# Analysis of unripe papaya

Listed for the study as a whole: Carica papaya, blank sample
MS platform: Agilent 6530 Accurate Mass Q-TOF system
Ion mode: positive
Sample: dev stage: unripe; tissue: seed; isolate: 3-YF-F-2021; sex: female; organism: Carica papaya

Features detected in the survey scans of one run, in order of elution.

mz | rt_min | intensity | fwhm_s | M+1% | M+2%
364.338 | 36.27 | 2.5e3 | 20 | - | -
336.320 | 36.28 | 1.5e3 | 8 | - | -
457.275 | 36.28 | 1.3e3 | 22 | - | -
285.219 | 36.29 | 1.2e3 | 1 | - | -
628.492 | 36.30 | 1.9e3 | 10 | - | -
441.312 | 36.30 | 1.3e3 | 2 | - | -
354.334 | 36.30 | 2.2e3 | 11 | - | -
490.397 | 36.30 | 1.8e3 | 7 | - | -
403.231 | 36.31 | 1.4e3 | 9 | - | -
115.087 | 36.31 | 1.2e3 | 3 | - | -
193.143 | 36.32 | 1.4e3 | 29 | - | -
427.307 | 36.32 | 1.7e3 | 4 | - | -
522.593 | 36.32 | 1.3e3 | 9 | - | -
698.586 | 36.32 | 1.3e3 | 18 | - | -
441.306 | 36.35 | 1.3e3 | 3 | - | -
107.070 | 36.35 | 1.4e3 | 14 | - | -
528.402 | 36.35 | 1.2e3 | 2 | - | -
403.228 | 36.35 | 1.3e3 | 5 | - | -
477.364 | 36.35 | 1.2e3 | 22 | - | -
629.377 | 36.36 | 1.9e3 | 18 | - | -
584.469 | 36.36 | 2.2e3 | 7 | - | -
114.090 | 36.37 | 1.4e3 | 23 | - | -
205.084 | 36.37 | 1.3e3 | 17 | - | -
399.233 | 36.37 | 2.1e3 | 8 | - | -
477.361 | 36.37 | 1.2e3 | 2 | - | -
452.383 | 36.38 | 1.7e3 | 1 | - | -
230.245 | 36.38 | 1.2e3 | 15 | - | -
449.330 | 36.39 | 1.3e3 | 16 | - | -
408.364 | 36.40 | 2.8e3 | 19 | - | -
130.050 | 36.40 | 1.5e3 | 24 | - | -
668.607 | 36.41 | 1.5e3 | 7 | - | -
392.286 | 36.42 | 2.1e3 | 23 | - | -
740.633 | 36.42 | 1.2e3 | 10 | - | -
172.100 | 36.43 | 1.4e3 | 2 | - | -
668.615 | 36.43 | 1.3e3 | 3 | - | -
370.428 | 36.43 | 1.5e3 | 14 | - | -
419.473 | 36.44 | 1.7e3 | 2 | - | -
403.231 | 36.44 | 1.6e3 | 39 | - | -
684.552 | 36.44 | 1.2e3 | 11 | - | -
540.443 | 36.44 | 2.4e3 | 6 | - | -
450.348 | 36.45 | 1.4e3 | 4 | - | -
555.173 | 36.45 | 2.5e3 | 5 | - | -
556.169 | 36.46 | 1.9e3 | 5 | - | -
193.144 | 36.46 | 1.1e3 | 9 | - | -
172.096 | 36.48 | 2.3e3 | 39 | - | -
658.515 | 36.49 | 1.3e3 | 17 | - | -
228.194 | 36.49 | 2.8e3 | 5 | - | -
291.196 | 36.52 | 2.0e3 | 7 | - | -
433.324 | 36.52 | 1.1e3 | 11 | - | -
117.091 | 36.52 | 1.5e3 | 10 | - | -
452.368 | 36.53 | 1.9e3 | 1 | - | -
338.338 | 36.54 | 1.2e3 | 5 | - | -
291.193 | 36.54 | 2.2e3 | 11 | - | -
275.164 | 36.55 | 1.3e3 | 7 | - | -
616.463 | 36.56 | 1.2e3 | 33 | - | -
496.417 | 36.56 | 3.1e3 | 9 | 33 | -
427.366 | 36.56 | 2.4e3 | 2 | - | -
279.157 | 36.57 | 3.2e3 | 51 | - | -
452.374 | 36.57 | 2.1e3 | 2 | - | -
450.354 | 36.57 | 1.3e3 | 4 | - | -
516.419 | 36.58 | 1.3e3 | 25 | - | -
450.350 | 36.59 | 1.6e3 | 17 | 30 | -
629.374 | 36.59 | 1.3e3 | 11 | - | -
427.372 | 36.59 | 2.2e3 | 2 | - | -
493.355 | 36.59 | 1.5e3 | 3 | - | -
427.367 | 36.62 | 2.6e3 | 2 | 40 | -
193.147 | 36.63 | 1.3e3 | 5 | - | -
445.382 | 36.63 | 2.3e3 | 7 | - | -
229.197 | 36.64 | 2.0e3 | 9 | - | -
408.304 | 36.64 | 1.9e3 | 3 | - | -
688.195 | 36.64 | 1.7e3 | 12 | - | -
419.473 | 36.64 | 1.7e3 | 3 | 36 | -
173.131 | 36.64 | 1.2e3 | 5 | - | -
209.158 | 36.65 | 2.2e3 | 4 | - | -
627.496 | 36.65 | 1.4e3 | 28 | - | -
486.389 | 36.65 | 1.9e3 | 8 | - | -
230.245 | 36.65 | 1.4e3 | 7 | - | -
304.296 | 36.65 | 1.1e3 | 17 | - | -
209.155 | 36.66 | 2.9e3 | 3 | - | -
453.387 | 36.66 | 2.0e3 | 6 | - | -
214.177 | 36.66 | 1.5e3 | 4 | - | -
471.339 | 36.66 | 1.3e3 | 7 | - | -
427.373 | 36.66 | 2.7e3 | 7 | - | -
424.279 | 36.66 | 1.7e3 | 7 | - | -
191.143 | 36.66 | 1.7e3 | 7 | - | -
101.070 | 36.66 | 1.4e3 | 9 | - | -
377.228 | 36.67 | 2.1e3 | 6 | - | -
638.602 | 36.67 | 2.0e3 | 16 | - | -
440.352 | 36.67 | 1.1e3 | 9 | - | -
198.183 | 36.67 | 2.6e3 | 7 | - | -
392.290 | 36.67 | 1.9e3 | 1 | - | -
823.506 | 36.67 | 1.6e3 | 26 | - | -
193.143 | 36.67 | 1.6e3 | 5 | - | -
370.428 | 36.67 | 1.3e3 | 5 | - | -
663.451 | 36.67 | 1.1e3 | 10 | - | -
409.366 | 36.68 | 1.3e3 | 7 | - | -
214.180 | 36.70 | 1.4e3 | 3 | - | -
122.095 | 36.70 | 1.3e3 | 22 | - | -
230.246 | 36.71 | 1.3e3 | 4 | - | -
291.197 | 36.72 | 1.5e3 | 1 | - | -
405.298 | 36.72 | 1.3e3 | 8 | - | -
392.286 | 36.74 | 2.1e3 | 5 | - | -
155.151 | 36.74 | 1.2e3 | 12 | - | -
434.188 | 36.75 | 1.9e3 | 6 | - | -
291.193 | 36.75 | 1.8e3 | 8 | 33 | -
209.153 | 36.75 | 1.1e3 | 4 | - | -
347.313 | 36.75 | 1.6e3 | 8 | 33 | -
433.194 | 36.76 | 1.3e3 | 6 | - | -
193.146 | 36.77 | 1.2e3 | 7 | - | -
493.381 | 36.78 | 1.1e3 | 2 | - | -
115.084 | 36.79 | 2.2e3 | 38 | - | -
417.353 | 36.79 | 1.6e3 | 1 | - | -
629.374 | 36.79 | 1.2e3 | 12 | - | -
230.246 | 36.79 | 1.2e3 | 2 | - | -
158.081 | 36.79 | 1.1e3 | 17 | - | -
172.095 | 36.80 | 1.9e3 | 3 | - | -
347.309 | 36.80 | 1.3e3 | 7 | - | -
112.088 | 36.81 | 1.3e3 | 4 | - | -
484.380 | 36.81 | 1.2e3 | 8 | - | -
346.291 | 36.82 | 1.7e3 | 6 | - | -
303.286 | 36.82 | 1.2e3 | 7 | - | -
275.161 | 36.82 | 1.4e3 | 2 | - | -
453.375 | 36.83 | 3.2e3 | 13 | - | -
626.495 | 36.83 | 2.5e3 | 44 | - | -
408.360 | 36.83 | 1.7e3 | 9 | 30 | -
320.312 | 36.83 | 1.2e3 | 8 | - | -
346.294 | 36.83 | 1.7e3 | 3 | - | -
449.327 | 36.83 | 1.4e3 | 3 | 43 | -
466.388 | 36.85 | 1.4e3 | 6 | - | -
417.346 | 36.86 | 2.7e3 | 4 | - | -
493.389 | 36.86 | 1.5e3 | 6 | - | -
291.196 | 36.86 | 1.2e3 | 5 | - | -
427.371 | 36.88 | 2.7e3 | 12 | 31 | -
823.511 | 36.88 | 1.3e3 | 2 | - | -
172.097 | 36.89 | 1.8e3 | 3 | - | -
193.149 | 36.89 | 1.2e3 | 3 | - | -
291.192 | 36.90 | 1.4e3 | 2 | - | -
405.297 | 36.90 | 1.3e3 | 20 | - | -
229.195 | 36.90 | 2.0e3 | 2 | - | -
427.307 | 36.93 | 1.2e3 | 4 | - | -
172.094 | 36.94 | 2.1e3 | 2 | - | -
207.157 | 36.94 | 1.2e3 | 11 | - | -
445.381 | 36.95 | 2.9e3 | 9 | - | -
486.386 | 36.95 | 1.7e3 | 3 | 37 | -
191.141 | 36.95 | 1.7e3 | 4 | - | -
397.457 | 36.95 | 1.3e3 | 6 | - | -
424.279 | 36.96 | 1.8e3 | 7 | - | -
449.331 | 36.96 | 1.2e3 | 5 | - | -
208.167 | 36.96 | 3.6e3 | 6 | - | -
173.131 | 36.96 | 1.2e3 | 7 | - | -
486.391 | 36.97 | 1.8e3 | 6 | - | -
209.155 | 36.97 | 2.3e3 | 6 | - | -
771.637 | 36.97 | 1.7e3 | 6 | 63 | 30
431.378 | 36.97 | 1.2e3 | 5 | - | -
101.071 | 36.98 | 1.4e3 | 6 | - | -
304.295 | 36.98 | 1.1e3 | 12 | - | -
198.183 | 36.98 | 3.3e3 | 8 | - | -
193.152 | 36.99 | 1.7e3 | 8 | - | -
408.305 | 36.99 | 1.6e3 | 6 | 28 | -
418.366 | 36.99 | 1.6e3 | 5 | - | -
59.060 | 36.99 | 2.8e3 | 10 | - | -
211.167 | 36.99 | 1.2e3 | 5 | - | -
230.245 | 37.00 | 1.4e3 | 12 | - | -
430.363 | 37.00 | 1.2e3 | 7 | - | -
660.485 | 37.00 | 1.2e3 | 6 | - | -
364.336 | 37.00 | 1.1e3 | 1 | - | -
397.455 | 37.00 | 1.4e3 | 5 | - | -
419.475 | 37.01 | 1.5e3 | 3 | - | -
544.380 | 37.01 | 1.2e3 | 10 | - | -
193.148 | 37.01 | 1.8e3 | 5 | - | -
312.359 | 37.02 | 1.4e3 | 13 | - | -
453.369 | 37.03 | 1.6e3 | 5 | - | -
303.286 | 37.05 | 1.3e3 | 8 | - | -
421.319 | 37.07 | 2.0e3 | 30 | - | -
684.560 | 37.07 | 1.2e3 | 4 | - | -
823.500 | 37.08 | 1.4e3 | 2 | - | -
629.373 | 37.08 | 1.2e3 | 5 | - | -
312.359 | 37.09 | 1.3e3 | 10 | - | -
452.364 | 37.10 | 2.4e3 | 5 | - | -
449.332 | 37.10 | 1.3e3 | 6 | - | -
663.455 | 37.11 | 1.2e3 | 17 | - | -
403.231 | 37.12 | 1.3e3 | 17 | - | -
172.096 | 37.13 | 2.6e3 | 20 | - | -
291.194 | 37.13 | 1.7e3 | 17 | - | -
427.372 | 37.13 | 3.3e3 | 39 | - | -
698.585 | 37.13 | 2.3e3 | 59 | 44 | -
440.353 | 37.13 | 1.2e3 | 13 | - | -
490.419 | 37.13 | 1.2e3 | 5 | - | -
392.286 | 37.14 | 2.5e3 | 33 | - | -
572.437 | 37.14 | 1.2e3 | 4 | - | -
616.462 | 37.14 | 1.7e3 | 14 | 39 | -
626.494 | 37.15 | 1.7e3 | 8 | - | -
740.632 | 37.15 | 1.7e3 | 25 | 60 | -
684.566 | 37.15 | 1.6e3 | 13 | 55 | -
158.081 | 37.15 | 1.4e3 | 12 | - | -
414.354 | 37.15 | 1.3e3 | 10 | - | -
823.506 | 37.15 | 1.4e3 | 16 | - | -
712.601 | 37.16 | 1.4e3 | 16 | - | -
428.375 | 37.16 | 1.3e3 | 17 | - | -
279.158 | 37.17 | 2.8e3 | 59 | - | -
230.245 | 37.18 | 1.4e3 | 17 | - | -
209.154 | 37.19 | 1.2e3 | 2 | - | -
658.517 | 37.20 | 1.3e3 | 12 | - | -
452.359 | 37.20 | 2.3e3 | 3 | - | -
726.616 | 37.23 | 1.4e3 | 139 | - | -
417.362 | 37.23 | 1.3e3 | 1 | - | -
193.146 | 37.24 | 1.2e3 | 9 | - | -
229.198 | 37.25 | 1.3e3 | 6 | - | -
433.328 | 37.27 | 1.9e3 | 11 | - | -
405.297 | 37.27 | 1.6e3 | 6 | - | -
449.327 | 37.27 | 1.4e3 | 7 | - | -
399.231 | 37.28 | 1.2e3 | 3 | - | -
155.153 | 37.28 | 1.2e3 | 1 | - | -
312.359 | 37.28 | 1.2e3 | 3 | - | -
417.353 | 37.30 | 1.2e3 | 2 | - | -
227.180 | 37.30 | 1.2e3 | 10 | - | -
684.565 | 37.31 | 1.3e3 | 2 | - | -
193.143 | 37.32 | 1.3e3 | 8 | - | -
392.286 | 37.33 | 2.3e3 | 6 | - | -
452.355 | 37.33 | 1.8e3 | 3 | - | -
449.332 | 37.33 | 1.3e3 | 1 | - | -
572.437 | 37.34 | 1.1e3 | 12 | - | -
338.339 | 37.35 | 1.5e3 | 14 | - | -
384.343 | 37.35 | 2.2e3 | 12 | - | -
616.463 | 37.37 | 1.2e3 | 27 | - | -
663.451 | 37.37 | 1.3e3 | 2 | - | -
291.191 | 37.37 | 1.2e3 | 4 | - | -
312.359 | 37.39 | 1.4e3 | 14 | - | -
428.377 | 37.39 | 1.2e3 | 4 | - | -
433.330 | 37.39 | 1.8e3 | 2 | - | -
421.320 | 37.39 | 1.3e3 | 2 | - | -
518.402 | 37.39 | 1.4e3 | 4 | - | -
399.234 | 37.40 | 1.3e3 | 13 | - | -
449.329 | 37.40 | 1.2e3 | 7 | - | -
663.456 | 37.41 | 1.4e3 | 14 | - | -
656.519 | 37.42 | 1.3e3 | 3 | - | -
392.290 | 37.42 | 1.8e3 | 2 | - | -
193.143 | 37.42 | 1.3e3 | 6 | - | -
291.197 | 37.42 | 1.2e3 | 3 | - | -
450.358 | 37.42 | 1.1e3 | 5 | - | -
155.150 | 37.44 | 1.2e3 | 9 | - | -
366.372 | 37.44 | 1.2e3 | 3 | - | -
193.146 | 37.48 | 1.2e3 | 3 | - | -
130.050 | 37.49 | 1.9e3 | 27 | - | -
660.485 | 37.49 | 1.2e3 | 6 | - | -
452.355 | 37.50 | 1.5e3 | 6 | - | -
405.297 | 37.50 | 1.2e3 | 5 | - | -
392.286 | 37.52 | 2.4e3 | 34 | 25 | -
433.327 | 37.53 | 2.1e3 | 24 | - | -
179.069 | 37.53 | 1.6e3 | 7 | - | -
489.398 | 37.53 | 1.5e3 | 2 | - | -
230.243 | 37.53 | 1.3e3 | 3 | - | -
403.230 | 37.53 | 1.2e3 | 15 | - | -
656.513 | 37.53 | 2.6e3 | 9 | 52 | -
444.385 | 37.54 | 2.5e3 | 24 | - | -
516.419 | 37.54 | 1.4e3 | 11 | - | -
449.332 | 37.54 | 1.3e3 | 6 | - | -
312.361 | 37.54 | 1.2e3 | 2 | - | -
155.150 | 37.55 | 1.3e3 | 16 | - | -
712.599 | 37.55 | 1.6e3 | 18 | - | -
684.569 | 37.55 | 1.3e3 | 18 | - | -
712.600 | 37.56 | 1.4e3 | 20 | - | -
697.534 | 37.56 | 1.3e3 | 12 | - | -
172.096 | 37.59 | 2.1e3 | 32 | - | -
193.142 | 37.59 | 1.1e3 | 2 | - | -
572.435 | 37.60 | 1.2e3 | 9 | - | -
312.357 | 37.61 | 1.4e3 | 5 | - | -
489.393 | 37.61 | 1.4e3 | 8 | - | -
699.588 | 37.63 | 1.1e3 | 24 | - | -
449.328 | 37.65 | 1.4e3 | 5 | - | -
405.301 | 37.66 | 1.2e3 | 10 | 32 | -
663.455 | 37.66 | 1.3e3 | 24 | - | -
115.085 | 37.68 | 2.6e3 | 83 | - | -
628.371 | 37.69 | 1.3e3 | 38 | - | -
484.382 | 37.70 | 1.2e3 | 8 | - | -
427.374 | 37.71 | 2.4e3 | 2 | - | -
489.392 | 37.71 | 1.4e3 | 4 | - | -
433.331 | 37.71 | 1.7e3 | 5 | - | -
340.385 | 37.72 | 2.8e3 | 18 | - | -
572.432 | 37.76 | 1.4e3 | 12 | - | -
361.233 | 37.77 | 1.3e3 | 7 | - | -
489.396 | 37.77 | 1.1e3 | 3 | - | -
171.146 | 37.80 | 1.7e3 | 2 | - | -
427.307 | 37.81 | 1.2e3 | 6 | - | -
427.371 | 37.83 | 2.8e3 | 35 | - | -
230.245 | 37.83 | 1.6e3 | 58 | - | -
449.334 | 37.83 | 1.4e3 | 10 | - | -
312.359 | 37.85 | 1.3e3 | 16 | - | -
193.143 | 37.85 | 1.2e3 | 15 | - | -
155.150 | 37.87 | 1.3e3 | 10 | - | -
452.328 | 37.88 | 1.3e3 | 1 | - | -
746.508 | 37.88 | 1.2e3 | 5 | - | -
356.276 | 37.89 | 1.1e3 | 3 | - | -
130.158 | 37.90 | 2.2e3 | 106 | - | -
572.424 | 37.91 | 1.4e3 | 3 | 45 | -
312.359 | 37.91 | 1.5e3 | 19 | - | -
356.280 | 37.91 | 1.4e3 | 5 | - | -
405.301 | 37.93 | 1.1e3 | 4 | - | -
179.069 | 37.93 | 1.3e3 | 9 | - | -
356.276 | 37.93 | 1.3e3 | 4 | - | -
572.432 | 37.93 | 1.2e3 | 2 | - | -
712.600 | 37.95 | 1.2e3 | 5 | - | -
449.329 | 37.96 | 1.4e3 | 6 | - | -
687.190 | 37.96 | 1.1e3 | 2 | - | -
433.328 | 37.97 | 2.2e3 | 22 | - | -
572.431 | 37.98 | 1.5e3 | 12 | - | -
155.150 | 37.98 | 1.2e3 | 2 | - | -
440.359 | 37.99 | 1.2e3 | 3 | - | -
712.603 | 38.00 | 1.4e3 | 8 | - | -
684.572 | 38.00 | 1.3e3 | 5 | - | -
364.254 | 38.01 | 2.3e3 | 7 | - | -
433.332 | 38.02 | 1.7e3 | 2 | - | -
852.244 | 38.05 | 1.5e3 | 15 | - | -
130.050 | 38.06 | 1.7e3 | 28 | - | -
449.328 | 38.06 | 1.6e3 | 11 | - | -
663.460 | 38.06 | 1.2e3 | 2 | - | -
850.247 | 38.08 | 2.0e3 | 15 | 80 | -
449.336 | 38.09 | 1.2e3 | 2 | - | -
444.386 | 38.09 | 1.9e3 | 17 | - | -
557.410 | 38.09 | 1.4e3 | 9 | - | -
155.147 | 38.11 | 1.1e3 | 8 | - | -
117.090 | 38.13 | 1.1e3 | 4 | - | -
712.598 | 38.14 | 1.3e3 | 4 | 44 | -
663.455 | 38.15 | 1.3e3 | 11 | - | -
777.228 | 38.15 | 2.4e3 | 13 | - | -
776.227 | 38.16 | 3.2e3 | 12 | - | -
557.418 | 38.17 | 1.3e3 | 3 | - | -
778.226 | 38.17 | 1.8e3 | 12 | - | -
244.189 | 38.18 | 1.9e3 | 7 | - | -
392.286 | 38.19 | 2.3e3 | 63 | - | -
172.098 | 38.21 | 1.5e3 | 2 | - | -
535.399 | 38.23 | 1.4e3 | 11 | - | -
122.095 | 38.24 | 1.7e3 | 11 | - | -
155.148 | 38.24 | 1.2e3 | 4 | - | -
444.391 | 38.25 | 1.7e3 | 3 | - | -
685.199 | 38.26 | 1.8e3 | 31 | - | -
179.069 | 38.27 | 1.1e3 | 10 | - | -
340.390 | 38.27 | 2.5e3 | 47 | - | -
130.051 | 38.27 | 1.3e3 | 4 | - | -
427.376 | 38.30 | 2.2e3 | 3 | - | -
244.190 | 38.32 | 1.6e3 | 24 | - | -
172.100 | 38.32 | 1.4e3 | 3 | - | -
364.254 | 38.32 | 1.3e3 | 14 | - | -
1076.298 | 38.34 | 2.4e3 | 68 | - | -
226.177 | 38.34 | 1.6e3 | 2 | - | -
712.598 | 38.35 | 1.3e3 | 4 | - | -
130.051 | 38.35 | 1.3e3 | 14 | - | -
513.388 | 38.35 | 1.4e3 | 14 | 69 | -
698.586 | 38.36 | 1.9e3 | 54 | 55 | -
312.359 | 38.36 | 1.3e3 | 9 | - | -
528.403 | 38.36 | 1.1e3 | 5 | - | -
630.189 | 38.36 | 2.5e3 | 5 | 43 | -
628.366 | 38.36 | 1.2e3 | 1 | - | -
155.149 | 38.37 | 1.3e3 | 14 | - | -
452.319 | 38.37 | 1.2e3 | 5 | - | -
629.191 | 38.38 | 2.9e3 | 7 | - | -
449.331 | 38.42 | 1.4e3 | 21 | - | -
193.141 | 38.42 | 1.2e3 | 5 | - | -
1115.325 | 38.42 | 1.3e3 | 51 | - | -
964.809 | 38.43 | 1.2e3 | 25 | - | -
172.096 | 38.43 | 1.9e3 | 12 | - | -
1114.326 | 38.44 | 1.4e3 | 47 | - | -
427.308 | 38.44 | 1.3e3 | 9 | - | -
244.192 | 38.44 | 1.3e3 | 3 | - | -
712.601 | 38.44 | 1.2e3 | 18 | - | -
433.327 | 38.45 | 1.6e3 | 11 | 44 | -
427.371 | 38.46 | 2.3e3 | 15 | - | -
491.872 | 38.46 | 1.1e3 | 6 | - | -
491.372 | 38.47 | 1.7e3 | 7 | - | -
364.254 | 38.49 | 1.5e3 | 8 | - | -
934.773 | 38.49 | 2.9e3 | 45 | - | -
444.388 | 38.50 | 1.5e3 | 15 | 40 | -
244.188 | 38.50 | 1.5e3 | 3 | - | -
312.358 | 38.51 | 1.4e3 | 6 | - | -
516.415 | 38.51 | 1.2e3 | 4 | - | -
343.282 | 38.51 | 3.6e3 | 7 | - | -
991.822 | 38.51 | 1.7e3 | 44 | - | -
130.049 | 38.52 | 1.5e3 | 16 | - | -
469.360 | 38.52 | 1.4e3 | 5 | - | -
449.330 | 38.53 | 1.4e3 | 9 | - | -
344.285 | 38.53 | 1.3e3 | 6 | - | -
427.308 | 38.53 | 1.3e3 | 2 | - | -
155.149 | 38.54 | 1.2e3 | 3 | - | -
1113.325 | 38.57 | 1.4e3 | 58 | - | -
469.358 | 38.57 | 1.4e3 | 4 | 66 | -
193.142 | 38.58 | 1.3e3 | 5 | - | -
172.094 | 38.59 | 1.8e3 | 1 | - | -
628.373 | 38.59 | 1.3e3 | 22 | - | -
1077.297 | 38.59 | 1.4e3 | 57 | - | -
427.308 | 38.60 | 1.2e3 | 3 | - | -
663.460 | 38.61 | 1.5e3 | 18 | 37 | -
155.149 | 38.62 | 1.3e3 | 4 | - | -
279.161 | 38.63 | 1.6e3 | 2 | - | -
172.095 | 38.64 | 1.8e3 | 8 | - | -
452.318 | 38.65 | 1.2e3 | 1 | - | -
935.775 | 38.65 | 1.2e3 | 37 | - | -
433.328 | 38.66 | 1.5e3 | 20 | - | -
992.824 | 38.66 | 1.3e3 | 48 | - | -
447.345 | 38.66 | 1.8e3 | 8 | - | -
405.298 | 38.68 | 1.2e3 | 4 | - | -
